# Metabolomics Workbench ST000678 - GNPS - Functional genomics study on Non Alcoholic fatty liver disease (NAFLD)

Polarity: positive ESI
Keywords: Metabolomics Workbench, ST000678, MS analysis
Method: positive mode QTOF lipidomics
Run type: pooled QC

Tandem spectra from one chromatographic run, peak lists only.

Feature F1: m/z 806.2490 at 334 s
184.073 (100), 185.075 (17)

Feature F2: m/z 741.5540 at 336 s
741.554 (100), 682.483 (17), 558.486 (10), 723.563 (1), 682.533 (1), 723.524 (1)

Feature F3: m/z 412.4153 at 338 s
412.418 (100), 212.236 (26), 395.392 (13), 227.200 (9), 377.372 (5), 230.249 (5), 395.363 (4)

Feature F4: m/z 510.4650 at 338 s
510.457 (100), 493.455 (38), 475.436 (27), 461.405 (23), 493.408 (19), 59.062 (14), 469.311 (12), 469.330 (7), 475.427 (6), 457.449 (4)

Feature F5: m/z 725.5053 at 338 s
666.482 (100), 542.488 (51), 429.361 (3), 146.985 (3)

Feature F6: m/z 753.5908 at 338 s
753.580 (100), 184.071 (28), 694.454 (10), 570.454 (5), 735.589 (3), 736.566 (3), 570.473 (2), 693.429 (1), 569.448 (1), 548.462 (1)

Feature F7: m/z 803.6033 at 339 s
219.174 (100), 220.177 (76), 786.533 (35), 221.180 (20), 620.470 (8), 744.464 (8), 730.470 (4), 184.072 (3), 203.142 (2), 204.145 (2)

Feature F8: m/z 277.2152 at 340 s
235.171 (100), 277.213 (48), 179.108 (10), 219.175 (8), 219.141 (5), 57.073 (5), 217.038 (3), 179.121 (2), 149.019 (2)

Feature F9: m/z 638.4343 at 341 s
621.310 (100), 509.187 (20), 453.124 (11), 638.435 (11), 565.236 (9), 366.366 (9), 88.112 (7), 603.556 (7), 621.497 (4), 565.264 (3)

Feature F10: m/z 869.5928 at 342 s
869.592 (100), 810.460 (69), 782.561 (51), 809.586 (43), 811.588 (22), 184.074 (13), 809.445 (12), 86.073 (10), 602.537 (8), 782.534 (7)

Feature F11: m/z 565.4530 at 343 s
489.386 (100), 505.443 (68), 489.410 (50), 59.066 (43), 59.075 (6)

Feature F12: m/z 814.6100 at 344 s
756.552 (100), 814.603 (28), 184.072 (11), 755.458 (1), 631.469 (1)

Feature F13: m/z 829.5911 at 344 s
770.477 (100), 184.072 (47), 646.498 (41), 811.602 (27), 769.458 (24), 646.472 (20), 552.508 (18), 770.432 (11), 771.606 (7), 646.544 (6)

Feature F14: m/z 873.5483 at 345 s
613.525 (100), 873.553 (18), 327.287 (11), 813.508 (9), 756.543 (8), 838.524 (4), 184.074 (2), 325.266 (2), 569.294 (2), 203.179 (2)

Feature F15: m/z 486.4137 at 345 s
469.391 (100), 486.413 (87), 253.289 (56), 353.309 (41), 469.417 (13), 199.102 (8), 85.101 (8), 199.091 (7), 419.393 (7), 71.087 (7)

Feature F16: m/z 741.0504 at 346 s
725.556 (100), 703.575 (65), 184.072 (37), 666.477 (17), 542.503 (16), 741.061 (16), 719.451 (16), 682.455 (13), 719.484 (10), 725.606 (8)

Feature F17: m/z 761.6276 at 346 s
703.576 (100), 184.073 (21), 761.627 (18)

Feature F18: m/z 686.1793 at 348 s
355.073 (100), 686.177 (71), 371.104 (68), 429.087 (17), 267.001 (15), 281.052 (12), 223.065 (11), 669.151 (9), 373.076 (6), 184.066 (4)

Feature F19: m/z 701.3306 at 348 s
184.075 (100), 264.269 (4)

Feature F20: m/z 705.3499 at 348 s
184.073 (100), 185.076 (34), 186.077 (14), 687.571 (4), 124.999 (3), 703.330 (2), 86.097 (1)

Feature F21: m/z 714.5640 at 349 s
703.575 (100), 573.489 (52), 184.074 (37), 666.481 (32), 542.489 (23), 704.574 (4), 685.038 (2), 520.506 (2), 685.553 (2), 263.241 (1)

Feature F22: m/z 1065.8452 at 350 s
703.576 (100), 725.559 (57), 1065.848 (42), 666.496 (13), 184.073 (12), 726.554 (4), 542.487 (2)

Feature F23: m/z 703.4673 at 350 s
184.073 (100), 685.565 (18), 125.000 (8), 701.333 (8), 86.098 (4), 184.963 (3), 166.063 (2), 626.490 (2), 502.498 (2), 264.270 (1)

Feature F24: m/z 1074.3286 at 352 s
1074.321 (100), 782.594 (15), 782.562 (12), 722.543 (3), 865.527 (2), 782.540 (1), 725.563 (1)

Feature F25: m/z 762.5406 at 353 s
762.550 (100), 704.580 (57), 621.485 (21), 184.073 (14), 703.582 (8), 703.467 (6), 577.514 (4), 502.326 (2), 579.477 (2), 622.433 (2)

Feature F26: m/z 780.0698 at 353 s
184.073 (100), 756.571 (16), 720.468 (16), 596.478 (10), 720.433 (5), 758.561 (5), 185.076 (3)

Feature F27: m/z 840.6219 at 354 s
782.571 (100), 840.621 (27), 184.073 (10)

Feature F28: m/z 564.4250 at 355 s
547.404 (100), 120.995 (46), 361.204 (39), 193.013 (25), 289.190 (20), 211.031 (18), 379.208 (18), 102.983 (8), 445.368 (7), 307.295 (6)

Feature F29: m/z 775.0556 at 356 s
775.050 (100), 751.579 (12), 502.346 (5), 716.567 (4), 184.073 (4), 744.557 (2), 772.583 (2), 751.625 (2), 716.586 (2), 708.471 (2)

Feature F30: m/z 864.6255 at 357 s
806.568 (100), 864.622 (32), 184.073 (11), 846.635 (4), 604.536 (2)

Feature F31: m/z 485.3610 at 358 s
485.360 (100), 467.340 (19), 467.361 (11), 441.380 (7), 441.352 (6), 219.060 (1), 450.437 (1), 59.059 (1)

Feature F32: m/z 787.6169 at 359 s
729.588 (100), 184.073 (19), 727.566 (2), 646.487 (2), 744.474 (1), 624.516 (1), 728.478 (1), 785.052 (1), 550.325 (1), 728.456 (1)

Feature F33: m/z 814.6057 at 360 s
756.554 (100), 184.073 (32), 673.521 (10), 754.546 (6), 729.495 (4), 631.517 (3), 796.632 (2), 478.328 (2), 811.972 (2), 796.605 (2)

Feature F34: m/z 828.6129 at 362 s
769.480 (100), 645.485 (87), 623.503 (10), 770.571 (7), 146.982 (3)

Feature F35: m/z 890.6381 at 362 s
832.588 (100), 807.575 (45), 890.625 (22), 184.074 (13), 630.555 (6), 872.658 (5), 628.530 (3), 806.578 (3), 628.550 (3), 629.546 (3)

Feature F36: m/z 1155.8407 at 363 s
828.534 (100)

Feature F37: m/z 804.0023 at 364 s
782.573 (100), 783.553 (76), 184.073 (74), 784.576 (71), 413.282 (35), 413.255 (30), 745.489 (20), 745.459 (15), 621.502 (14), 185.079 (7)

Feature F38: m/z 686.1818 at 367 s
686.177 (100), 355.069 (59), 371.100 (44), 281.051 (20), 429.089 (11), 223.064 (10), 297.082 (9), 266.998 (6), 207.032 (4), 341.017 (4)

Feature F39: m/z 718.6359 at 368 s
184.073 (100), 185.076 (28), 700.582 (8), 125.000 (4), 716.303 (3), 86.098 (1)

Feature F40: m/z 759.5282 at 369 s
184.073 (100), 185.075 (44), 757.150 (13), 125.000 (8), 497.344 (4), 86.098 (3), 496.338 (3), 576.503 (3)

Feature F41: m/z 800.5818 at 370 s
800.582 (100), 782.574 (16), 184.074 (10), 783.569 (4), 782.538 (3), 784.553 (3), 782.602 (2), 740.576 (2), 496.331 (1), 717.592 (1)

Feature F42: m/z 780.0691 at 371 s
759.568 (100), 758.572 (73), 760.582 (44), 184.072 (31), 597.482 (11), 721.478 (9), 575.508 (6), 185.077 (4), 721.517 (4), 721.444 (2)

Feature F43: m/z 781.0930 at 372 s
721.475 (100), 597.485 (86), 184.073 (36), 759.577 (27), 722.473 (23), 598.500 (19), 758.587 (18), 575.510 (16), 760.591 (12), 758.558 (12)

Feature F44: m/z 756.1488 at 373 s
184.072 (100), 566.521 (12), 185.073 (6), 125.000 (1)

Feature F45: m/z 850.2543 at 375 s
850.248 (100), 355.070 (31), 371.101 (24), 445.120 (15), 815.213 (13), 429.090 (11), 341.019 (9), 281.050 (7), 503.110 (5), 266.999 (3)

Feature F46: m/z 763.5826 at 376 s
763.585 (100), 623.502 (13), 184.071 (8), 186.078 (4), 185.075 (4), 187.081 (1), 578.525 (1), 758.580 (1), 622.552 (1), 746.577 (1)

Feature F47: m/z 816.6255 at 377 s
758.568 (100), 184.072 (18)

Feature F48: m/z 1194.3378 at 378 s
1194.341 (100), 785.591 (59), 784.586 (58), 786.596 (15), 184.069 (3), 786.551 (3), 1177.365 (2), 808.565 (2), 810.589 (1), 784.646 (1)

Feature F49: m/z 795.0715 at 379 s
184.073 (100), 782.562 (81), 758.591 (65), 786.580 (61), 787.573 (54), 780.575 (53), 784.593 (50), 784.557 (48), 759.569 (47), 785.586 (38)

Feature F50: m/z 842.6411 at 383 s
784.586 (100), 842.639 (25), 184.073 (11)

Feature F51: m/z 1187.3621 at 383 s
806.567 (100), 784.584 (66), 1187.367 (54), 747.485 (8), 807.567 (7), 184.070 (5), 785.586 (4), 785.605 (3), 623.504 (3), 785.549 (2)

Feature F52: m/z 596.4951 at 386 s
596.486 (100), 579.464 (43), 309.167 (30), 225.114 (21), 207.099 (19), 561.463 (16), 561.443 (14), 477.390 (11), 543.508 (7), 165.092 (7)

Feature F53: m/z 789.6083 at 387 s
731.604 (100), 730.485 (100), 184.074 (27), 606.495 (18), 729.484 (10), 787.023 (5), 186.077 (5), 772.593 (5), 185.075 (5)

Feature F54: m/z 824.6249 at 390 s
766.574 (100), 184.074 (24), 185.078 (3), 807.579 (1), 186.078 (1)

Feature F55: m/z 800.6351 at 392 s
742.574 (100), 184.073 (28), 185.077 (4), 768.595 (2), 790.570 (2), 186.078 (1), 798.048 (1), 387.294 (1), 790.597 (1)

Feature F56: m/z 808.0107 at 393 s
184.073 (100), 748.485 (10), 624.491 (9), 783.558 (7), 624.529 (7), 782.538 (5), 766.587 (4), 579.541 (3), 125.000 (3), 782.564 (3)

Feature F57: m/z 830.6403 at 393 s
772.586 (100), 184.073 (14), 771.485 (8), 647.506 (2), 771.537 (2), 743.595 (1), 504.337 (1), 647.484 (1)

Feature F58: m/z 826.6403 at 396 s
768.589 (100), 826.641 (67), 184.072 (20), 766.592 (4), 627.535 (1), 602.514 (1)

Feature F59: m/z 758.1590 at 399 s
184.073 (100), 185.076 (4), 124.999 (3), 740.609 (2), 739.613 (2), 86.097 (1), 756.219 (1)

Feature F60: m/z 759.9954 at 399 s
184.073 (100), 758.159 (5), 185.076 (3), 124.999 (3), 496.342 (1), 186.077 (1), 86.097 (1)
